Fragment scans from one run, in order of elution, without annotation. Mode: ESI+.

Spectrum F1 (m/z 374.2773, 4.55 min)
peak_mz, norm. int.
119.0849, 3
145.1005, 6
159.1165, 5
199.1469, 6
213.1637, 7
227.1798, 5
239.1793, 9
245.1527, 6
254.2025, 7
337.2520, 6
355.2633, 100
356.2667, 29
357.2696, 4
374.2774, 11

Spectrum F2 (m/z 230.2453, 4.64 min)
peak_mz, norm. int.
97.0625, 7
134.0091, 12
136.0097, 8
141.0535, 9
158.9617, 18
178.9612, 7
194.0658, 6
208.1019, 12
211.2044, 11
212.0300, 13
212.2381, 12
220.9299, 7
227.1267, 6
230.2487, 100

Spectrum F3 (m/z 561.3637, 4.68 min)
peak_mz, norm. int.
133.0822, 7
159.0231, 7
177.0240, 7
177.1145, 11
189.0636, 10
212.9501, 10
217.1993, 8
311.1924, 6
402.9385, 6
424.2052, 6
427.1384, 7
439.0759, 6
544.1472, 8
561.3605, 100

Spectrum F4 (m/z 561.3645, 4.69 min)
peak_mz, norm. int.
138.9133, 9
175.1351, 8
180.0872, 8
236.9517, 10
293.2200, 8
357.9587, 9
370.0092, 10
383.2537, 8
400.4443, 10
436.9722, 9
447.2736, 9
455.6731, 9
546.1612, 14
561.3604, 100

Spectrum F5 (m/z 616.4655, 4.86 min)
peak_mz, norm. int.
212.9194, 53
243.9233, 51
243.9497, 64
246.9282, 63
267.9463, 67
269.9351, 84
285.9514, 93
383.3344, 51
448.4676, 50
492.9529, 76
498.2159, 51
540.0063, 76
577.3828, 64
616.4746, 100

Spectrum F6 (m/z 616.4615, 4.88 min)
peak_mz, norm. int.
204.9707, 73
244.9288, 60
245.9381, 73
269.9309, 58
290.9334, 55
309.9476, 47
331.9528, 64
415.9727, 92
466.3612, 53
545.0557, 47
558.0118, 89
588.2571, 48
597.1394, 47
616.4573, 100

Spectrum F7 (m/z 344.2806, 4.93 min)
peak_mz, norm. int.
85.0277, 25
163.0816, 16
187.0043, 9
192.9675, 10
195.0270, 9
240.2281, 23
255.1144, 9
257.2163, 39
285.1792, 10
322.0728, 11
323.1198, 9
325.2586, 14
326.2635, 9
344.2841, 100

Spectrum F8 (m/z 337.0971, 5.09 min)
peak_mz, norm. int.
99.9856, 95
122.0980, 74
161.0083, 84
165.0963, 66
173.0005, 55
174.0221, 87
195.1392, 74
212.8255, 58
219.0315, 55
235.1616, 61
258.9284, 100
299.9339, 55
331.2167, 84
333.0005, 55

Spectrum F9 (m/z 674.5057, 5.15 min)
peak_mz, norm. int.
99.9888, 31
117.0851, 100
118.0913, 37
184.0703, 51
270.2848, 33
537.4858, 34
563.5277, 33
587.0199, 37
597.0700, 33
605.9444, 36
608.1619, 33
628.9163, 34
672.3057, 35
674.5029, 62

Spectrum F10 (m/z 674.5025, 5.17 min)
peak_mz, norm. int.
117.0869, 92
118.9990, 72
175.1327, 94
299.2623, 81
385.0082, 100
415.5035, 72
422.2263, 72
455.7359, 89
516.9982, 81
591.0340, 72
600.0522, 75
615.8373, 94
637.5186, 83
657.5081, 81

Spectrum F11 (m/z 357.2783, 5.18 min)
peak_mz, norm. int.
84.0828, 8
133.0664, 26
135.0880, 8
149.1331, 9
159.1138, 9
161.1320, 22
182.1233, 8
195.1348, 10
215.1778, 8
247.1668, 12
257.2221, 11
348.1481, 9
355.2773, 10
357.2829, 100

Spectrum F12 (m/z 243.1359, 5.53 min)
peak_mz, norm. int.
84.9581, 5
97.0979, 3
104.9715, 3
105.0343, 3
120.0425, 6
140.0698, 3
159.1057, 4
165.0882, 3
175.9705, 4
197.0125, 3
227.1966, 4
232.9217, 3
240.0056, 4
243.1365, 100

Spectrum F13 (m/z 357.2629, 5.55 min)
peak_mz, norm. int.
93.9143, 9
131.0065, 10
151.1468, 15
177.0063, 11
253.9319, 9
273.0151, 10
275.1540, 21
278.9658, 12
297.2003, 12
312.9879, 10
333.1307, 12
355.2889, 16
355.3299, 9
357.2594, 100

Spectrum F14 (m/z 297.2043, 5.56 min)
peak_mz, norm. int.
81.0715, 7
85.0287, 7
133.0989, 9
141.1302, 10
168.0424, 9
170.1044, 8
206.1341, 8
221.1842, 8
235.9320, 7
237.1791, 9
255.2283, 8
282.2789, 31
295.2274, 13
297.2007, 100

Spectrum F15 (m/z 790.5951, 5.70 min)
peak_mz, norm. int.
120.0816, 50
128.1104, 66
148.0902, 70
175.0751, 54
184.0697, 66
210.8868, 64
213.9712, 48
347.0473, 45
476.1447, 59
576.9929, 45
702.7704, 45
711.0056, 50
774.6003, 45
790.5871, 100

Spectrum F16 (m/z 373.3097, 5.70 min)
peak_mz, norm. int.
85.0267, 100
144.0968, 19
146.1008, 11
165.0072, 9
214.0391, 10
264.9785, 8
312.3238, 11
313.2414, 26
319.0526, 12
324.1075, 9
329.2031, 9
346.7416, 14
348.0289, 11
351.0077, 11

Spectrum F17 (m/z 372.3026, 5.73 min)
peak_mz, norm. int.
85.0282, 100
118.0016, 9
144.0993, 31
152.0256, 9
211.2142, 13
215.1305, 9
242.9006, 10
250.1575, 9
266.9258, 9
277.1279, 15
282.2387, 9
314.2357, 15
338.7103, 9
345.0370, 10

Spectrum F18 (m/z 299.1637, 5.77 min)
peak_mz, norm. int.
77.0098, 8
83.0844, 6
84.0794, 8
139.0782, 6
162.9730, 6
166.1305, 6
201.1575, 8
239.2392, 7
253.2045, 5
254.9823, 6
255.9983, 6
282.2750, 13
297.1752, 5
299.1625, 100

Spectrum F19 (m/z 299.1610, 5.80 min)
peak_mz, norm. int.
93.0696, 8
171.9380, 10
187.1414, 10
202.1262, 8
222.0945, 11
245.9874, 14
249.0608, 9
254.9548, 11
270.1174, 9
278.0145, 11
282.2850, 24
284.9537, 12
297.2496, 11
299.1627, 100

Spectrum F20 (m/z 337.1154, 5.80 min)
peak_mz, norm. int.
95.0597, 79
107.9565, 100
178.1254, 64
183.1162, 69
191.0718, 87
194.9832, 72
221.1025, 79
245.1077, 97
253.9275, 74
261.1374, 67
271.9005, 85
275.1863, 77
291.0134, 72
328.8500, 64

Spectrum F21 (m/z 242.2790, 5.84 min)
peak_mz, norm. int.
99.0808, 64
141.1039, 61
153.1222, 72
163.1486, 72
177.9775, 94
178.9927, 44
196.9443, 44
201.0216, 78
206.0103, 100
220.0260, 58

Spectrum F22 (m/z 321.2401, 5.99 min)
peak_mz, norm. int.
119.0790, 8
169.0453, 8
173.0224, 10
243.2847, 7
245.2224, 6
261.1071, 6
261.1841, 5
265.1542, 8
277.2089, 6
282.2535, 7
297.0740, 14
305.1069, 9
319.2089, 17
321.2397, 100

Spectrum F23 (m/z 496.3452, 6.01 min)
peak_mz, norm. int.
96.0913, 10
99.9889, 9
176.0878, 9
184.0734, 100
197.0104, 10
244.2931, 13
275.1383, 12
313.2692, 22
386.3453, 14
393.2447, 10
437.2147, 12
447.2470, 9
471.2335, 11
496.3411, 37

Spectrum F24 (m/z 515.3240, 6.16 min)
peak_mz, norm. int.
104.1061, 18
146.9806, 20
182.9948, 10
285.2451, 11
336.2222, 9
344.9858, 9
393.7158, 12
422.2090, 9
455.6885, 19
459.2508, 46
460.2311, 10
487.5819, 10
513.2875, 13
515.3202, 100

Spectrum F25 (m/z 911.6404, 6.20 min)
peak_mz, norm. int.
134.9286, 6
187.1339, 7
319.0767, 7
369.0123, 7
430.1910, 10
439.2042, 11
525.9860, 7
579.8117, 8
801.6398, 7
825.8618, 11
841.1595, 7
871.0308, 7
909.3213, 8
911.6352, 100

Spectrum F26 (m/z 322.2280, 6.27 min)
peak_mz, norm. int.
112.0287, 31
121.0332, 9
131.0020, 10
149.0118, 6
167.0174, 9
211.2081, 4
217.0787, 4
217.1281, 59
223.0485, 15
226.1356, 4
285.1775, 13
285.2477, 5
303.1857, 31
322.2274, 100

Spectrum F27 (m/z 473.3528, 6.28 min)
peak_mz, norm. int.
112.0280, 18
121.0350, 4
131.0042, 3
149.0132, 5
217.1281, 13
218.1368, 3
223.0480, 7
303.1844, 10
322.2291, 100
322.7315, 37
323.2270, 10
324.2204, 4
359.2113, 5
377.2277, 3

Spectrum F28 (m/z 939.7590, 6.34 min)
peak_mz, norm. int.
321.2134, 7
339.2224, 45
340.2260, 9
345.2404, 14
357.2325, 41
358.2344, 10
375.2454, 20
376.2484, 3
639.4183, 5
639.4904, 100
640.4943, 38
641.4940, 8
642.5031, 3
643.4839, 4

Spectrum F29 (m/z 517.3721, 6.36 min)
peak_mz, norm. int.
85.0635, 4
104.1052, 5
154.1211, 4
184.0753, 7
191.1720, 4
191.9278, 4
272.9477, 4
325.2316, 4
327.1997, 5
376.2030, 4
379.1902, 4
458.8939, 4
515.2841, 4
517.3751, 100

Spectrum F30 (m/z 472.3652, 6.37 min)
peak_mz, norm. int.
167.0219, 10
168.0389, 10
217.1257, 10
246.8429, 9
285.1710, 10
303.1829, 19
322.2275, 100
322.7288, 24
323.2283, 16
324.2206, 16
331.2508, 10
331.7305, 13
359.2190, 11
392.2007, 9

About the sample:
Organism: Homo sapiens
Mass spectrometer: impact
Sample: material: feces; extract: ethanol-water (9:1); time: day 0; clinical group: healthy; method: C18 reverse phase, ESI positive, Maxis Impact HD
Dataset: Malawi Legume Study
Repository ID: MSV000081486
